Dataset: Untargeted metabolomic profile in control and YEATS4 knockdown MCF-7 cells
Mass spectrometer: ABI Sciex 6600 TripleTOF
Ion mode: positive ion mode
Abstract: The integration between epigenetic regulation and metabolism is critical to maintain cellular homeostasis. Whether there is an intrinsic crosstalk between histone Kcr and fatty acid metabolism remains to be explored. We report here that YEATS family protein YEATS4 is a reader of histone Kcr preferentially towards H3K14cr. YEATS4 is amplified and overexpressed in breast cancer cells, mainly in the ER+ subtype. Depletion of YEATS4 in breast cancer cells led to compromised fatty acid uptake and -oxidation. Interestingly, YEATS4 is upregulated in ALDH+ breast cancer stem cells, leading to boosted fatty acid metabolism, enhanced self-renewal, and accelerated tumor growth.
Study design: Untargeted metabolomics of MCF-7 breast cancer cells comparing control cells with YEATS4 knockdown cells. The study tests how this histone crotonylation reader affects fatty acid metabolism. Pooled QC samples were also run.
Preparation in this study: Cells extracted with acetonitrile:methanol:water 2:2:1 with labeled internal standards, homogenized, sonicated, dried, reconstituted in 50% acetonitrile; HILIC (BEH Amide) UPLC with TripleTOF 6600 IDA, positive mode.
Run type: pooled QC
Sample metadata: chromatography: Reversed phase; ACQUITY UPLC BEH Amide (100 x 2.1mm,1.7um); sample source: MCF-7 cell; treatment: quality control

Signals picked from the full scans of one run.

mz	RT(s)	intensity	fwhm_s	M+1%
246.180	222	2.9e6	3	9
187.103	223	4.1e4	3	15
266.085	225	4.3e4	4	12
583.347	225	2.9e4	4	30
509.180	225	2.3e4	3	24
601.360	225	1.8e4	4	31
487.199	226	3.3e5	3	16
112.054	226	1.3e5	4	4
244.103	226	1.2e5	3	9
173.135	227	4.8e4	4	8
244.164	231	3.5e4	3	-
120.085	235	3.0e6	3	6
166.092	235	1.1e6	3	9
103.057	235	2.1e5	3	9
369.127	235	1.3e5	3	20
149.064	235	4.3e4	4	8
264.064	235	3.6e4	7	15
204.041	235	3.1e4	7	-
131.053	235	3.1e4	3	-
77.040	235	2.1e4	3	8
572.162	235	1.9e4	3	-
188.078	236	8.6e5	3	10
205.104	236	2.0e5	3	12
146.064	236	5.9e4	3	9
408.139	236	4.6e4	3	23
159.097	236	3.3e4	3	12
118.068	236	3.1e4	4	-
144.085	236	3.0e4	3	-
132.084	236	2.1e4	3	8
79.056	236	1.7e4	3	-
232.164	237	8.3e6	4	7
173.086	237	9.7e4	4	9
256.973	240	2.1e4	4	11
132.107	243	6.5e5	4	6
86.100	243	5.2e5	4	4
301.156	243	1.8e5	4	11
244.089	243	1.1e5	4	9
230.079	243	7.6e4	6	8
135.125	243	2.8e4	4	-
211.083	243	2.1e4	6	9
470.203	243	2.0e4	4	-
89.117	243	1.8e4	4	7
306.094	244	8.3e5	4	10
322.069	244	4.3e5	4	8
152.062	244	2.5e5	4	5
284.110	244	1.4e5	4	-
589.197	244	6.8e4	3	23
546.354	247	6.0e4	3	25
158.123	247	3.7e4	4	-
159.118	248	1.8e4	3	-
223.117	250	2.4e4	3	16
256.975	251	1.7e4	9	7
243.191	253	1.8e4	3	-
104.111	254	2.2e6	7	5
86.099	254	5.1e5	3	4
132.107	254	4.1e5	3	5
301.156	254	1.8e5	3	10
470.204	254	1.7e4	4	19
221.194	255	2.2e5	3	11
118.090	255	2.7e5	4	5
220.126	256	3.4e5	3	-
242.109	256	4.2e4	3	-
258.075	256	2.4e4	3	13
202.114	256	2.1e4	4	15
212.081	259	4.0e4	4	12
218.148	260	4.5e6	4	9
159.070	260	8.7e4	4	9
321.251	260	6.3e4	3	17
435.288	260	5.7e4	3	22
150.063	262	1.7e5	4	8
133.036	262	1.4e5	4	5
337.069	262	4.9e4	3	-
319.112	262	3.4e4	5	21
188.012	262	3.3e4	4	8
248.036	262	3.1e4	5	-
140.006	266	2.3e4	20	-
98.978	268	9.4e4	19	-
256.975	268	3.4e4	12	6
198.095	269	6.1e4	3	7
414.014	275	5.1e4	4	10
288.995	275	4.2e4	4	7
163.975	275	3.8e4	5	-
773.111	275	2.4e4	3	21
126.026	276	1.2e6	3	2
501.087	276	1.2e5	3	11
251.047	276	1.1e5	3	5
626.107	276	9.4e4	3	19
108.014	276	6.4e4	3	-
395.041	276	3.6e4	3	-
376.066	276	3.2e4	3	-
751.127	276	3.1e4	3	25
876.148	276	2.3e4	3	-
182.088	278	7.9e5	3	8
136.080	278	6.0e5	3	6
165.061	278	5.8e5	3	6
123.048	278	1.9e5	3	6
119.053	278	1.1e5	3	-
147.049	278	1.0e5	3	-
91.057	278	5.0e4	3	7
280.060	278	2.1e4	3	16
305.138	278	7.2e5	3	14
95.052	278	2.4e4	3	7
349.085	279	3.1e4	4	-
268.136	279	3.0e4	3	-
113.003	279	3.0e4	3	-
187.043	279	1.9e4	3	-
72.084	280	4.0e5	4	4
118.090	280	2.4e5	4	-
285.087	280	5.9e4	3	-
130.054	280	5.4e4	3	6
241.089	281	1.1e5	3	8
219.105	281	6.0e4	3	-
228.107	281	3.4e4	2	-
229.163	282	9.7e4	4	10
145.054	285	9.6e4	5	-
85.030	285	3.4e4	5	-
144.106	285	2.2e4	5	-
204.131	286	5.6e6	5	7
241.163	286	1.3e5	5	13
407.255	286	1.1e5	3	12
262.175	286	5.7e4	4	14
188.080	289	8.5e4	8	10
309.151	289	8.1e4	7	20
116.075	291	1.4e6	7	4
70.067	291	6.7e5	7	3
269.092	291	7.2e4	3	9
384.160	291	5.8e4	3	16
214.046	291	2.8e4	5	11
368.182	291	1.7e4	3	34
189.093	293	4.0e4	3	-
120.105	295	2.6e4	13	7
314.799	301	3.0e4	10	3
191.989	302	2.0e4	5	-
176.882	303	6.3e5	7	1
94.932	303	3.5e4	10	-
234.926	304	2.2e5	4	4
136.944	304	2.0e5	5	2
332.907	304	9.6e4	4	6
290.895	304	5.6e4	5	-
372.843	304	4.1e4	5	6
192.913	304	3.8e4	5	-
470.825	304	3.2e4	4	10
330.831	304	3.1e4	6	4
568.806	304	2.6e4	4	13
570.793	304	1.8e4	3	-
528.869	304	1.7e4	4	15
693.302	304	3.8e4	3	28
124.091	309	2.3e4	6	6
120.105	309	2.2e4	18	6
161.098	310	3.5e4	4	6
516.335	310	2.3e4	3	22
117.070	311	3.8e4	4	-
116.074	312	5.8e4	15	-
70.067	312	3.3e4	15	5
131.123	315	4.6e4	6	6
114.095	315	3.9e4	6	7
417.263	317	1.8e5	4	19
187.115	317	8.1e4	4	-
170.124	320	4.9e4	4	9
110.030	322	3.5e4	3	-
351.083	323	4.6e4	3	10
86.063	323	2.1e4	3	-
90.058	324	1.9e5	6	2
203.146	324	7.8e4	3	7
132.081	326	4.1e6	5	3
263.155	326	8.6e4	5	10
170.038	326	2.9e4	6	5
154.064	326	1.8e4	5	-
247.066	326	9.8e4	2	8
114.069	326	3.3e4	5	-
173.027	326	2.0e4	2	-
120.070	329	4.3e5	3	5
74.062	329	1.9e5	3	3
102.058	329	1.5e5	3	4
305.082	329	1.2e5	3	-
188.109	329	5.0e4	3	-
327.064	330	2.5e4	3	-
164.036	331	3.3e5	4	3
162.119	331	3.3e5	3	6
268.024	331	3.2e4	3	-
387.087	331	2.6e4	3	-
234.926	331	2.4e4	3	-
246.042	331	2.2e4	4	-
357.077	331	2.0e4	3	-
328.048	332	9.0e4	7	8
134.023	332	4.9e4	8	-
184.100	333	1.2e5	4	7
298.036	333	5.2e4	7	10
226.996	334	1.5e5	8	5
574.067	334	2.1e4	7	19
144.989	334	6.1e4	7	-
544.056	334	1.8e4	7	17
269.010	335	2.2e6	6	5
187.002	335	9.4e5	7	4
515.029	335	6.3e5	4	10
433.022	335	5.3e5	5	11
597.036	335	3.3e5	4	16
538.991	335	2.9e5	6	10
620.998	335	2.6e5	5	14
703.004	335	2.3e5	4	15
